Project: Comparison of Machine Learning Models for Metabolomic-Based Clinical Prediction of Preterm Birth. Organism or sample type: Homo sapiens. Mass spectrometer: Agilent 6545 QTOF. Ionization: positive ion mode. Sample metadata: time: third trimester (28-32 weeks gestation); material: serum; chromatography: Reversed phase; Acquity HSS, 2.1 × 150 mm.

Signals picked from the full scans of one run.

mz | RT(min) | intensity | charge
203.066 | 5.87 | 3.1e3 | 1
375.233 | 5.87 | 2.8e3 | -
289.145 | 5.87 | 9.0e2 | -
279.156 | 5.88 | 2.1e3 | -
194.088 | 5.88 | 1.4e3 | -
141.091 | 5.88 | 8.9e2 | -
387.168 | 5.88 | 7.4e2 | -
174.185 | 5.89 | 8.4e2 | -
119.541 | 5.89 | 7.2e2 | -
329.192 | 5.89 | 2.5e3 | 1
244.117 | 5.89 | 9.5e2 | -
367.134 | 5.89 | 6.7e2 | -
283.151 | 5.90 | 2.9e3 | -
581.348 | 5.90 | 2.7e3 | -
265.103 | 5.90 | 1.2e3 | -
259.151 | 5.90 | 2.2e3 | -
211.095 | 5.90 | 1.9e3 | -
179.599 | 5.90 | 1.4e3 | -
129.091 | 5.90 | 1.0e3 | -
105.052 | 5.91 | 2.3e3 | -
214.075 | 5.91 | 1.3e3 | -
125.565 | 5.91 | 9.4e2 | -
84.538 | 5.92 | 8.2e2 | -
218.116 | 5.92 | 8.1e2 | -
363.272 | 5.92 | 3.4e3 | 1
355.125 | 5.93 | 1.9e3 | 1
551.301 | 5.93 | 7.0e2 | -
301.118 | 5.93 | 7.0e2 | -
222.146 | 5.95 | 7.0e2 | -
179.104 | 5.95 | 5.4e3 | 1
625.375 | 5.95 | 1.7e3 | 1
325.160 | 5.95 | 8.7e2 | -
238.106 | 5.95 | 8.4e2 | -
149.060 | 5.96 | 3.2e3 | -
251.161 | 5.96 | 7.9e2 | -
152.016 | 5.97 | 2.1e3 | -
105.033 | 5.97 | 1.0e3 | -
419.260 | 5.98 | 4.7e3 | 1
139.111 | 5.99 | 1.8e3 | -
217.081 | 5.99 | 1.0e3 | -
157.122 | 5.99 | 8.3e2 | -
144.138 | 6.00 | 1.2e3 | -
326.192 | 6.00 | 1.1e3 | -
333.143 | 6.00 | 3.6e3 | 1
195.099 | 6.00 | 3.5e3 | -
262.141 | 6.00 | 8.8e2 | -
310.200 | 6.00 | 8.3e2 | -
243.156 | 6.01 | 2.8e3 | 1
346.195 | 6.01 | 8.1e2 | -
126.549 | 6.01 | 7.2e2 | -
209.078 | 6.01 | 2.3e3 | -
125.541 | 6.01 | 7.8e2 | -
669.400 | 6.02 | 9.3e2 | -
464.289 | 6.02 | 1.1e3 | -
318.130 | 6.02 | 7.0e2 | -
283.114 | 6.03 | 2.1e3 | -
295.150 | 6.03 | 5.1e3 | 1
166.123 | 6.03 | 7.1e2 | -
265.188 | 6.03 | 7.0e2 | -
149.023 | 6.04 | 1.4e3 | -
257.135 | 6.04 | 1.2e3 | -
271.150 | 6.06 | 2.8e3 | 1
181.122 | 6.06 | 1.5e3 | -
244.263 | 6.06 | 7.3e2 | -
368.208 | 6.06 | 8.4e2 | -
463.286 | 6.07 | 5.6e3 | -
227.089 | 6.07 | 2.3e3 | -
321.129 | 6.07 | 1.1e3 | -
231.098 | 6.07 | 8.1e2 | -
167.106 | 6.08 | 9.2e2 | -
281.171 | 6.08 | 9.2e2 | -
352.172 | 6.08 | 7.1e2 | -
313.161 | 6.08 | 1.5e3 | -
253.140 | 6.09 | 4.3e3 | -
223.093 | 6.09 | 2.7e3 | 1
111.080 | 6.09 | 2.2e3 | -
163.567 | 6.10 | 5.5e3 | 2
235.130 | 6.10 | 4.4e3 | -
285.100 | 6.10 | 2.4e3 | 1
261.108 | 6.10 | 2.1e3 | -
266.128 | 6.10 | 1.2e3 | -
354.112 | 6.10 | 1.0e3 | -
531.245 | 6.10 | 7.0e2 | -
331.106 | 6.10 | 6.8e2 | -
537.262 | 6.10 | 1.6e3 | 1
143.054 | 6.11 | 3.1e3 | -
215.058 | 6.11 | 1.1e3 | -
235.094 | 6.11 | 1.0e3 | -
317.192 | 6.11 | 9.1e2 | -
236.126 | 6.11 | 2.6e3 | -
279.119 | 6.11 | 1.5e3 | -
317.134 | 6.11 | 7.7e2 | -
319.114 | 6.12 | 1.5e3 | -
289.140 | 6.12 | 9.9e2 | 1
172.133 | 6.12 | 8.6e2 | -
194.114 | 6.12 | 7.8e2 | -
507.312 | 6.13 | 5.4e3 | -
157.085 | 6.13 | 1.7e3 | -
370.153 | 6.13 | 1.3e3 | -
97.065 | 6.13 | 7.8e2 | -
217.106 | 6.13 | 7.2e2 | -
192.100 | 6.13 | 1.1e3 | -
390.220 | 6.13 | 7.7e2 | -
307.150 | 6.14 | 2.0e3 | -
245.186 | 6.14 | 7.2e2 | -
255.120 | 6.14 | 3.7e3 | 1
508.315 | 6.14 | 1.0e3 | -
178.086 | 6.14 | 7.4e2 | -
277.104 | 6.16 | 1.1e3 | -
225.109 | 6.16 | 2.0e3 | -
295.114 | 6.16 | 1.1e3 | -
353.155 | 6.16 | 8.5e2 | -
185.116 | 6.16 | 8.5e2 | -
271.145 | 6.17 | 2.6e3 | -
287.182 | 6.17 | 1.7e3 | 1
164.107 | 6.17 | 1.3e3 | -
141.554 | 6.17 | 8.2e2 | -
551.338 | 6.18 | 4.5e3 | 1
208.094 | 6.19 | 4.0e3 | 1
227.059 | 6.19 | 8.5e2 | -
303.119 | 6.20 | 4.9e3 | 1
347.159 | 6.20 | 1.3e3 | 1
125.096 | 6.20 | 1.1e3 | -
171.101 | 6.20 | 7.5e2 | -
211.093 | 6.21 | 2.4e3 | -
134.546 | 6.21 | 8.3e2 | -
277.140 | 6.22 | 2.8e3 | -
265.140 | 6.22 | 2.2e3 | 1
312.178 | 6.22 | 6.9e2 | -
477.265 | 6.23 | 6.9e2 | -
265.191 | 6.24 | 1.4e3 | -
244.262 | 6.24 | 7.6e2 | -
236.128 | 6.24 | 2.3e3 | -
238.109 | 6.24 | 2.3e3 | -
241.140 | 6.24 | 8.7e2 | -
596.367 | 6.25 | 8.8e2 | -
271.148 | 6.25 | 6.7e2 | -
327.176 | 6.27 | 1.4e3 | 1
231.098 | 6.28 | 2.5e3 | -
595.364 | 6.28 | 3.3e3 | -
362.231 | 6.28 | 1.7e3 | 1
180.048 | 6.28 | 1.2e3 | -
341.192 | 6.28 | 1.0e3 | -
205.131 | 6.29 | 9.2e2 | -
285.129 | 6.29 | 8.8e2 | -
186.148 | 6.29 | 7.4e2 | -
323.145 | 6.30 | 2.1e3 | 1
355.171 | 6.30 | 1.3e3 | -
521.291 | 6.30 | 6.8e2 | -
639.390 | 6.31 | 2.4e3 | -
205.083 | 6.31 | 2.4e3 | -
264.156 | 6.31 | 1.0e3 | -
227.126 | 6.32 | 1.1e3 | -
303.119 | 6.32 | 3.4e3 | 1
255.120 | 6.32 | 2.8e3 | 1
105.033 | 6.32 | 1.1e3 | -
242.175 | 6.33 | 4.0e3 | 1
640.394 | 6.33 | 6.8e2 | -
223.093 | 6.33 | 4.2e3 | 1
285.166 | 6.33 | 1.3e3 | -
149.059 | 6.33 | 8.1e2 | -
303.083 | 6.34 | 4.3e3 | 1
247.093 | 6.34 | 1.6e3 | -
341.155 | 6.34 | 8.2e2 | -
133.065 | 6.34 | 8.2e2 | -
261.109 | 6.34 | 3.1e3 | 1
239.088 | 6.34 | 1.9e3 | -
126.549 | 6.34 | 8.4e2 | -
499.249 | 6.35 | 1.3e3 | 1
565.317 | 6.35 | 7.1e2 | -
353.202 | 6.35 | 1.2e3 | 2
253.104 | 6.35 | 1.1e3 | -
127.112 | 6.35 | 9.7e2 | -
155.106 | 6.35 | 7.9e2 | -
363.215 | 6.36 | 2.6e3 | 1
683.416 | 6.36 | 1.3e3 | 1
289.103 | 6.37 | 7.9e2 | -
209.115 | 6.38 | 4.4e3 | 1
208.074 | 6.38 | 2.6e3 | 2
399.176 | 6.38 | 2.0e3 | 1
299.145 | 6.38 | 1.6e3 | -
252.156 | 6.39 | 4.8e3 | 1
235.093 | 6.39 | 4.1e3 | 1
222.146 | 6.39 | 4.0e3 | -
212.163 | 6.39 | 9.8e2 | -
230.174 | 6.39 | 8.6e2 | -
225.110 | 6.40 | 9.6e2 | -
113.559 | 6.40 | 7.1e2 | -
279.156 | 6.40 | 4.0e3 | 1
307.150 | 6.42 | 2.8e3 | 1
217.081 | 6.42 | 8.4e2 | -
727.442 | 6.42 | 6.6e2 | 1
285.130 | 6.43 | 3.5e3 | 1
155.038 | 6.43 | 1.1e3 | -
202.082 | 6.43 | 1.0e3 | -
351.176 | 6.43 | 1.0e3 | -
257.034 | 6.43 | 8.6e2 | -
206.117 | 6.43 | 6.9e2 | -
375.216 | 6.44 | 1.4e3 | -
229.038 | 6.44 | 7.7e2 | -
196.064 | 6.44 | 6.9e2 | -
121.089 | 6.44 | 1.7e3 | -
389.249 | 6.45 | 4.8e3 | 1
397.229 | 6.45 | 1.3e3 | -
342.106 | 6.45 | 7.5e2 | -
123.044 | 6.45 | 7.4e2 | -
243.156 | 6.46 | 5.7e3 | 1
249.109 | 6.46 | 5.3e3 | 1
251.125 | 6.46 | 4.5e3 | -
329.155 | 6.46 | 1.0e3 | -
105.033 | 6.46 | 8.6e2 | -
195.099 | 6.47 | 1.1e3 | -
309.130 | 6.48 | 4.6e3 | 1
265.104 | 6.48 | 1.2e3 | -
192.107 | 6.48 | 8.4e2 | -
246.242 | 6.49 | 5.0e3 | 1
340.208 | 6.49 | 4.3e3 | 1
433.275 | 6.49 | 1.7e3 | -
419.242 | 6.49 | 1.1e3 | -
250.141 | 6.49 | 1.1e3 | -
268.224 | 6.49 | 6.7e2 | -
367.135 | 6.50 | 5.3e3 | 1
241.104 | 6.50 | 9.9e2 | -
339.176 | 6.52 | 2.2e3 | 1
244.205 | 6.52 | 6.9e2 | -
238.177 | 6.53 | 5.6e3 | 1
477.301 | 6.53 | 2.5e3 | 1
216.195 | 6.53 | 9.0e2 | -
214.143 | 6.53 | 1.3e3 | -
244.263 | 6.53 | 7.8e2 | -
302.031 | 6.53 | 7.1e2 | -
267.156 | 6.54 | 1.2e3 | -
441.255 | 6.54 | 7.8e2 | -
219.174 | 6.54 | 1.4e3 | -
157.122 | 6.55 | 1.0e3 | -
139.111 | 6.55 | 6.7e2 | -
263.088 | 6.56 | 2.1e3 | 1
432.255 | 6.56 | 7.1e2 | -
219.097 | 6.56 | 1.4e3 | -
203.104 | 6.56 | 8.0e2 | -
463.268 | 6.56 | 6.8e2 | -
178.099 | 6.57 | 2.5e3 | -
297.130 | 6.57 | 2.2e3 | 1
235.094 | 6.58 | 1.3e3 | -
521.328 | 6.59 | 3.2e3 | 1
227.104 | 6.59 | 9.8e2 | -
120.080 | 6.59 | 6.7e2 | -
122.096 | 6.59 | 4.6e3 | -
267.120 | 6.59 | 2.9e3 | 1
216.099 | 6.59 | 1.3e3 | -
106.065 | 6.59 | 8.0e2 | -
253.141 | 6.60 | 5.2e3 | 1
263.124 | 6.60 | 3.5e3 | 1
277.176 | 6.60 | 1.0e3 | -
211.132 | 6.60 | 6.9e2 | -
236.161 | 6.61 | 7.3e2 | -
206.117 | 6.61 | 6.9e2 | -
565.354 | 6.61 | 3.9e3 | 1
370.257 | 6.61 | 1.5e3 | 1
273.109 | 6.61 | 1.2e3 | -
260.221 | 6.61 | 8.7e2 | -
150.062 | 6.62 | 7.9e2 | -
311.109 | 6.62 | 7.7e2 | -
414.283 | 6.62 | 7.4e2 | -
261.169 | 6.63 | 3.7e3 | 1
305.133 | 6.63 | 2.7e3 | -
170.575 | 6.63 | 1.9e3 | -
171.138 | 6.63 | 1.5e3 | -
178.122 | 6.63 | 7.6e2 | -
299.116 | 6.63 | 7.5e2 | -
243.158 | 6.63 | 3.3e3 | 1
285.163 | 6.63 | 2.1e3 | -
331.207 | 6.63 | 2.1e3 | 1
287.182 | 6.63 | 1.6e3 | 1
214.143 | 6.64 | 2.0e3 | -
352.172 | 6.65 | 1.8e3 | -
285.130 | 6.65 | 2.4e3 | 1
609.380 | 6.66 | 3.2e3 | 1
369.141 | 6.67 | 1.7e3 | -
231.098 | 6.67 | 1.1e3 | -
257.135 | 6.67 | 8.9e2 | -
241.176 | 6.68 | 1.9e3 | -
311.145 | 6.69 | 1.7e3 | -
331.150 | 6.69 | 1.1e3 | -
654.409 | 6.69 | 7.6e2 | -
247.129 | 6.70 | 1.4e3 | -
313.161 | 6.71 | 3.5e3 | -
653.406 | 6.71 | 2.6e3 | -
183.101 | 6.71 | 2.3e3 | -
119.085 | 6.72 | 5.4e3 | 1
375.233 | 6.72 | 1.7e3 | 1
271.114 | 6.73 | 3.3e3 | 1
697.432 | 6.73 | 1.6e3 | 1
248.128 | 6.73 | 9.9e2 | -
360.210 | 6.74 | 1.5e3 | -
238.143 | 6.75 | 1.1e3 | -
356.278 | 6.75 | 1.3e3 | 1
301.161 | 6.75 | 7.6e2 | -
208.133 | 6.76 | 1.3e3 | -
406.218 | 6.77 | 1.4e3 | -
741.458 | 6.77 | 8.8e2 | -
382.223 | 6.77 | 1.9e3 | 2
199.133 | 6.77 | 8.6e2 | -
261.109 | 6.78 | 4.6e3 | -
297.130 | 6.78 | 4.6e3 | 1
404.237 | 6.78 | 1.9e3 | -
148.562 | 6.78 | 8.7e2 | -
237.145 | 6.79 | 4.7e3 | -
227.126 | 6.79 | 1.6e3 | -
419.259 | 6.79 | 1.1e3 | -
334.236 | 6.79 | 1.3e3 | 1
158.153 | 6.80 | 7.1e2 | -
123.080 | 6.80 | 1.9e3 | -
112.059 | 6.81 | 1.0e3 | -
91.546 | 6.81 | 6.7e2 | -
399.197 | 6.81 | 1.9e3 | 1
244.262 | 6.82 | 7.5e2 | -
323.182 | 6.82 | 1.7e3 | -
426.250 | 6.82 | 1.7e3 | 2
345.187 | 6.82 | 7.4e2 | -
256.205 | 6.82 | 6.8e2 | -
178.122 | 6.82 | 6.7e2 | -
249.145 | 6.83 | 3.3e3 | 1
231.098 | 6.83 | 2.7e3 | 1
217.080 | 6.83 | 1.7e3 | -
210.146 | 6.83 | 7.9e2 | -
404.738 | 6.83 | 7.9e2 | -
126.549 | 6.84 | 1.9e3 | -
155.106 | 6.84 | 1.2e3 | -
329.191 | 6.84 | 1.2e3 | -
277.104 | 6.84 | 9.2e2 | -
234.110 | 6.84 | 7.8e2 | -
292.189 | 6.84 | 1.4e3 | -
448.263 | 6.85 | 1.4e3 | -
213.111 | 6.85 | 1.3e3 | -
271.189 | 6.85 | 1.1e3 | -
211.596 | 6.85 | 9.0e2 | -
177.089 | 6.85 | 8.1e2 | -
184.590 | 6.85 | 7.4e2 | -
370.257 | 6.86 | 2.0e3 | -
205.120 | 6.86 | 8.9e2 | -
289.199 | 6.86 | 8.6e2 | -
219.174 | 6.86 | 8.3e2 | -
235.094 | 6.86 | 1.0e3 | -
164.077 | 6.86 | 1.0e3 | -
101.950 | 6.87 | 1.3e3 | -
283.114 | 6.87 | 9.4e2 | -
205.132 | 6.88 | 8.2e2 | -
470.276 | 6.88 | 1.3e3 | -
389.213 | 6.88 | 8.1e2 | -
269.171 | 6.88 | 7.4e2 | -
369.141 | 6.89 | 2.0e3 | -
264.157 | 6.90 | 2.4e3 | -
492.289 | 6.90 | 8.6e2 | 2
263.161 | 6.90 | 2.0e3 | -
242.175 | 6.90 | 7.1e2 | -
301.197 | 6.91 | 2.2e3 | -
262.141 | 6.91 | 1.1e3 | -
295.070 | 6.91 | 1.2e3 | -
219.097 | 6.91 | 9.0e2 | -
180.138 | 6.91 | 8.1e2 | -
266.054 | 6.92 | 3.0e3 | 1
230.174 | 6.92 | 1.8e3 | -
112.036 | 6.92 | 7.5e2 | -
215.164 | 6.92 | 7.2e2 | -
241.074 | 6.93 | 5.3e3 | 1
449.210 | 6.93 | 3.9e3 | 1
195.138 | 6.93 | 3.6e3 | 1
157.122 | 6.93 | 2.0e3 | -
271.151 | 6.93 | 1.9e3 | 1
132.549 | 6.93 | 1.9e3 | -
443.193 | 6.93 | 1.7e3 | 1
202.120 | 6.93 | 1.3e3 | -
203.127 | 6.93 | 1.2e3 | -
355.171 | 6.93 | 1.0e3 | -
302.044 | 6.93 | 9.0e2 | -
222.101 | 6.93 | 2.6e3 | 2
125.096 | 6.93 | 2.1e3 | -
282.100 | 6.93 | 1.2e3 | -
153.090 | 6.93 | 1.2e3 | -
142.056 | 6.93 | 1.1e3 | -
287.080 | 6.93 | 8.8e2 | -
325.125 | 6.93 | 6.9e2 | -
291.119 | 6.94 | 1.6e3 | -
135.080 | 6.94 | 1.6e3 | -
205.083 | 6.94 | 1.2e3 | -
107.086 | 6.94 | 1.1e3 | -
289.140 | 6.94 | 8.6e2 | -
137.096 | 6.94 | 6.7e2 | -
209.117 | 6.95 | 3.3e3 | 1
223.094 | 6.95 | 3.1e3 | -
198.185 | 6.95 | 1.4e3 | -
162.085 | 6.95 | 7.4e2 | -
339.176 | 6.95 | 1.5e3 | -
439.192 | 6.95 | 1.4e3 | 1
288.154 | 6.95 | 9.7e2 | -
241.119 | 6.96 | 2.1e3 | 1
433.239 | 6.96 | 6.9e2 | -
291.156 | 6.96 | 1.6e3 | -
423.197 | 6.97 | 3.1e3 | 1
